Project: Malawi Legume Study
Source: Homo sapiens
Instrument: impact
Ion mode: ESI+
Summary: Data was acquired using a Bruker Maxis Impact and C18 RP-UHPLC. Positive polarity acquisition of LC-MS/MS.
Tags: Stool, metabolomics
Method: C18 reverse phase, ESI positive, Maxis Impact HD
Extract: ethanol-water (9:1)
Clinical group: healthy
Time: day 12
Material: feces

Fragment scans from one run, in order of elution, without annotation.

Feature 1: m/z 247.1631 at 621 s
      mass   Relative
  103.9505         59
  108.0634         59
  124.0875        999
  125.0702         78
  148.0915        101
  162.9975         52
  165.1134        136
  180.9523         59
  189.1151         82
  190.0927         59
  204.1153         71
  204.9906         80
  207.1453         63
  247.1656        197

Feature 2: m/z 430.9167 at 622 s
      mass   Relative
   90.9765        470
  158.9654        239
  205.0847         43
  226.9534        999
  231.0355         55
  231.0601         43
  233.0371         46
  263.9622         53
  297.9913         46
  365.1720         65
  368.9512         50
  428.2991        147
  429.1676         55
  429.2838        311

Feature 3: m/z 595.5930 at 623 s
      mass   Relative
  152.1201        130
  158.9613        133
  190.0179        127
  226.9554        430
  235.9637        719
  238.1168        103
  263.9623        315
  300.9468        171
  310.3166        147
  331.9422        115
  368.9499        250
  369.9605        103
  436.9401        144
  504.9270        999

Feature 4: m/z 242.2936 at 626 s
      mass   Relative
   85.0996        430
   90.9767        999
  106.9515        279
  107.9677        236
  113.1331        247
  123.0871        290
  158.9404        247
  172.9806        236
  173.0161        215
  173.9869        236
  175.0313        311
  193.0013        193
  202.0869        279
  213.9785        483

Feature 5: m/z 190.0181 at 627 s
      mass   Relative
   83.0611         62
   87.9768        487
  104.0089        999
  105.0042         60
  105.0150         85
  108.0528         65
  109.0892         72
  120.9626         70
  122.0201        114
  123.0092         60
  133.0749         72
  161.1078         65
  165.9609         60
  172.0005         70

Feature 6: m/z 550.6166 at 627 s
      mass   Relative
   90.9762        466
  105.0070        500
  106.9652        683
  123.0443        500
  158.9736        549
  190.0239        666
  226.9600        732
  243.9421        649
  253.1558        732
  261.1516        799
  276.9546        566
  283.1990        599
  298.3495        999
  427.3095        549

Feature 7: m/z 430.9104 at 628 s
      mass   Relative
   90.9755        301
  158.9683        277
  170.0283         58
  221.0903         62
  226.9524        999
  229.0145         70
  262.9471         58
  285.0731         83
  295.0386         58
  362.9243         62
  428.3083        120
  429.2231         70
  429.2870        438
  429.3447         74

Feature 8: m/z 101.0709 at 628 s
      mass   Relative
   83.0839         19
  101.0701        999

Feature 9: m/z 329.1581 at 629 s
      mass   Relative
   83.0621         90
   90.9760         96
  123.0394         59
  158.9648        142
  179.9023         66
  195.9720         72
  207.1235        127
  255.1253         55
  259.1317         55
  261.1169         72
  263.9577        109
  327.1726        122
  327.2148         79
  329.1573        999

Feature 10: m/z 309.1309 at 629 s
      mass   Relative
  117.0656         81
  123.0391         70
  193.0832         84
  213.9847        171
  221.1221         84
  226.9464         64
  235.1295         76
  237.1150        129
  243.0922        137
  263.9718         90
  307.1590        218
  307.1878        106
  307.2779        134
  309.1318        999

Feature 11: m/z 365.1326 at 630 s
      mass   Relative
   81.0746         79
   90.9771        705
  111.0419         52
  129.9881         51
  158.9652        550
  195.9688         49
  223.0968         56
  226.9524        411
  236.9938         52
  251.1188         75
  285.1084         51
  295.8971         47
  363.1562         73
  365.1358        999

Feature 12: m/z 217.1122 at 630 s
      mass   Relative
   80.9494        486
   82.9443        794
   90.9772        999
  120.9865        486
  147.0879        410
  148.0878        538
  148.9344        769
  149.9867        461
  150.9859        614
  159.0895        436
  171.0189        563
  176.0861        769
  189.1129        436
  215.1301        461

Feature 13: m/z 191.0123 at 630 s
      mass   Relative
   87.9756        443
  103.9837        116
  104.0070        999
  105.0047        171
  122.0218        104
  122.9833        116
  146.0821         64
  148.0099        266
  148.0964         64
  149.1112         98
  150.1053         55
  151.1190         52
  174.1065        119
  176.0759         61

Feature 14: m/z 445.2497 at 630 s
      mass   Relative
   90.9767        259
  148.0123        283
  226.9509        462
  233.0242        189
  263.9544        452
  331.4067        217
  331.9443        221
  341.1943        221
  399.2336        396
  399.9357        316
  443.2251        353
  443.2566        236
  443.2917        561
  443.3348        999

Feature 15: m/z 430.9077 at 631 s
      mass   Relative
   90.9765        155
  158.9639        256
  162.9985         59
  226.9519        999
  228.9563         46
  243.0106         40
  257.9912         76
  365.1306         48
  428.2995        175
  429.2805        203
  429.3142        115

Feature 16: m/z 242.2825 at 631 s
      mass   Relative
   85.1019        999
   87.9757        270
   90.9762        220
  107.9459        220
  107.9656        470
  158.9654        210
  172.9825        390
  173.9775        210
  175.0025        180
  175.0359        370
  175.9679        190
  193.9940        190
  195.9694        789
